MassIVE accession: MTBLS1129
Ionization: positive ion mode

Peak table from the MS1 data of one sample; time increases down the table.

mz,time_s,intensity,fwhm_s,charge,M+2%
514.328,439,1.7e4,4,1,-
833.578,439,2.5e3,4,-,-
514.323,439,1.7e4,3,1,-
472.366,439,3.4e3,2,-,-
439.236,440,2.1e4,3,1,-
197.119,440,1.9e4,2,2,-
355.283,440,1.2e4,3,1,-
319.194,440,5.6e3,3,1,-
423.259,440,3.7e3,3,1,-
558.387,440,3.4e3,4,-,-
456.227,440,3.1e3,3,-,-
374.257,440,2.6e3,2,2,-
337.273,440,2.2e4,3,1,-
263.237,440,2.1e4,3,1,-
536.407,440,1.4e4,3,-,-
245.227,440,1.1e4,3,1,-
326.305,440,8.5e3,4,1,-
534.390,440,5.4e3,8,1,-
189.130,440,3.1e3,2,2,-
206.105,440,2.5e3,2,-,-
280.098,440,2.5e3,3,-,-
311.258,442,2.9e3,4,-,-
538.343,442,3.5e3,4,-,-
340.394,442,5.0e3,4,-,-
311.253,442,2.6e3,7,-,-
702.545,442,2.6e3,10,-,-
757.552,443,3.1e3,13,-,-
445.338,443,2.8e3,3,-,-
184.985,443,9.6e3,56,-,-
744.554,443,3.9e3,3,-,-
508.434,443,3.7e3,2,1,-
400.271,443,5.4e3,66,-,-
217.104,444,6.8e3,21,-,-
229.139,444,4.4e3,7,-,-
201.975,444,2.9e3,58,-,-
751.393,444,4.0e3,3,-,-
362.237,444,3.4e3,18,-,-
145.954,444,3.0e3,31,-,-
478.327,445,7.4e3,15,-,-
496.339,445,6.9e3,3,1,-
229.142,445,4.5e3,5,-,-
400.770,445,2.6e3,26,-,-
386.308,446,9.7e3,3,1,-
560.370,446,9.1e3,4,1,-
308.188,446,2.7e3,3,-,-
399.306,447,2.5e3,2,-,-
218.151,447,2.7e3,33,-,-
374.211,448,1.0e4,2,1,-
536.406,448,6.3e3,4,-,-
247.167,448,4.0e3,14,-,-
452.170,448,2.9e3,3,-,-
351.218,448,1.7e4,3,1,14
518.360,448,1.2e4,3,1,11
435.180,448,1.1e4,3,1,-
778.535,448,8.2e3,7,1,-
470.420,448,7.1e3,2,-,-
769.586,448,6.7e3,7,-,-
293.224,448,6.6e3,3,1,-
850.555,448,4.6e3,11,-,-
744.569,448,4.2e3,2,-,-
753.527,448,4.1e3,2,-,-
717.413,448,3.7e3,2,1,-
796.589,448,3.5e3,6,-,-
497.151,448,3.2e3,4,1,32
372.272,448,2.9e3,14,-,-
382.164,448,2.8e3,3,-,-
723.494,448,2.6e3,5,-,-
727.566,448,9.9e3,8,1,-
828.550,448,4.3e3,6,-,-
741.532,448,3.1e3,10,-,-
799.544,448,3.0e3,8,-,-
419.202,448,2.5e3,3,-,-
480.342,449,1.2e4,4,1,-
453.153,449,3.7e3,3,-,-
383.277,449,3.4e3,34,-,-
824.552,449,3.1e3,12,1,-
496.436,449,2.5e3,2,-,-
305.246,449,1.0e4,3,1,-
578.514,449,3.9e3,10,1,-
639.285,449,3.2e3,9,-,-
562.423,449,8.2e3,4,1,-
679.418,450,4.7e3,2,1,-
504.345,450,3.7e3,14,-,-
125.085,450,6.4e3,21,-,-
564.403,450,4.3e3,4,-,-
378.298,450,4.1e3,6,-,-
341.303,450,9.7e3,12,-,-
332.335,450,9.3e3,2,-,-
321.211,450,7.8e3,2,-,-
280.099,450,7.1e3,7,-,-
255.946,450,4.5e3,2,-,-
452.177,450,3.1e3,1,-,-
623.314,451,1.5e4,11,1,-
217.104,451,6.3e3,6,-,-
565.312,451,6.3e3,11,1,-
546.485,451,6.2e3,8,1,-
428.335,451,4.7e3,29,-,-
472.363,451,3.6e3,14,-,-
560.410,451,2.7e3,8,1,-
166.106,451,2.7e3,32,-,-
400.765,451,2.5e3,12,-,-
256.263,451,1.2e4,4,-,-
583.323,451,1.0e4,11,1,-
258.130,451,3.0e3,6,-,-
508.377,451,2.7e3,3,-,-
645.298,451,2.5e3,16,1,-
728.569,451,2.6e3,2,-,-
343.285,452,8.5e3,28,-,-
370.277,452,5.3e3,9,-,-
381.297,452,3.4e3,2,-,-
311.150,452,9.9e3,2,1,38
318.224,452,3.8e3,2,1,-
237.219,453,2.1e4,3,1,-
352.177,453,1.1e4,3,-,-
219.210,453,6.6e3,3,1,-
334.203,453,4.8e3,3,1,-
354.173,453,4.1e3,3,-,-
318.228,453,3.6e3,2,-,-
293.176,453,3.2e3,2,-,-
385.346,453,3.0e3,3,-,-
310.311,453,3.0e3,13,-,-
755.493,453,8.9e3,2,-,-
359.241,453,3.2e3,18,-,-
368.197,454,1.8e4,2,2,-
455.180,454,1.5e4,2,1,-
721.190,454,1.4e4,2,-,-
377.186,454,9.5e3,3,2,-
714.738,454,8.5e3,2,-,-
804.399,454,6.6e3,2,1,-
753.362,454,6.3e3,2,1,-
378.184,454,5.0e3,3,2,-
360.209,454,4.1e3,3,2,-
159.076,454,8.2e3,3,-,-
325.138,454,4.3e3,2,-,-
473.416,454,4.2e3,2,-,-
529.254,454,3.8e3,3,-,-
757.375,455,3.0e3,4,1,-
259.166,455,7.7e3,2,-,-
358.164,455,3.7e3,3,-,-
755.369,455,3.6e3,3,-,-
395.203,455,2.6e3,4,-,-
850.552,455,2.2e4,3,1,10
669.417,455,2.1e4,3,1,8
733.380,455,1.5e4,2,1,-
235.169,455,1.4e4,3,1,-
687.389,455,1.3e4,3,1,42
411.181,455,1.1e4,5,1,-
627.533,455,8.0e3,58,-,-
207.136,455,7.3e3,3,-,-
774.611,455,6.6e3,35,-,-
678.506,455,6.1e3,33,1,-
365.158,455,6.0e3,2,-,-
223.167,455,4.0e3,3,-,-
245.227,455,3.9e3,3,-,-
128.061,455,3.3e3,3,-,-
131.084,455,3.3e3,3,-,-
115.054,455,3.3e3,3,-,-
249.185,455,3.3e3,2,-,-
177.162,455,3.2e3,3,-,-
386.253,455,2.8e3,3,-,-
121.100,455,2.6e3,3,-,-
792.568,455,2.6e3,6,-,-
209.153,455,2.5e3,3,-,-
812.609,456,1.2e4,48,-,-
766.570,456,7.9e3,4,-,-
603.533,456,7.7e3,41,1,-
605.550,456,7.7e3,65,1,-
744.565,456,7.5e3,7,-,-
365.162,456,5.9e3,3,-,-
577.520,456,5.3e3,48,-,-
813.684,456,5.0e3,39,1,29
417.198,456,5.0e3,4,-,-
675.434,456,4.5e3,3,1,-
359.165,456,3.9e3,2,-,-
203.178,456,3.5e3,3,-,-
601.518,456,2.9e3,8,-,-
135.116,456,2.7e3,3,-,-
485.188,456,2.5e3,4,-,-
835.599,456,5.0e3,4,-,-
428.172,456,2.7e3,5,-,-
383.312,456,3.9e3,1,-,-
429.155,456,3.5e3,5,1,-
480.344,457,1.9e4,3,1,-
510.451,457,2.2e4,3,1,-
502.329,457,4.6e3,4,-,-
343.787,457,4.4e3,51,-,-
399.257,457,3.3e3,5,-,-
673.471,457,2.5e3,3,-,-
425.286,457,1.1e4,3,1,-
415.237,457,6.1e3,3,1,-
506.492,457,3.9e3,24,-,-
482.361,458,3.0e3,4,-,-
142.984,458,3.5e3,4,-,-
524.403,459,3.4e3,4,-,-
524.410,459,3.2e3,4,-,-
633.519,459,2.9e3,4,1,-
655.500,459,2.8e3,4,1,-
387.182,460,1.9e4,4,1,32
369.208,460,1.5e4,3,1,-
552.402,460,6.2e3,4,-,-
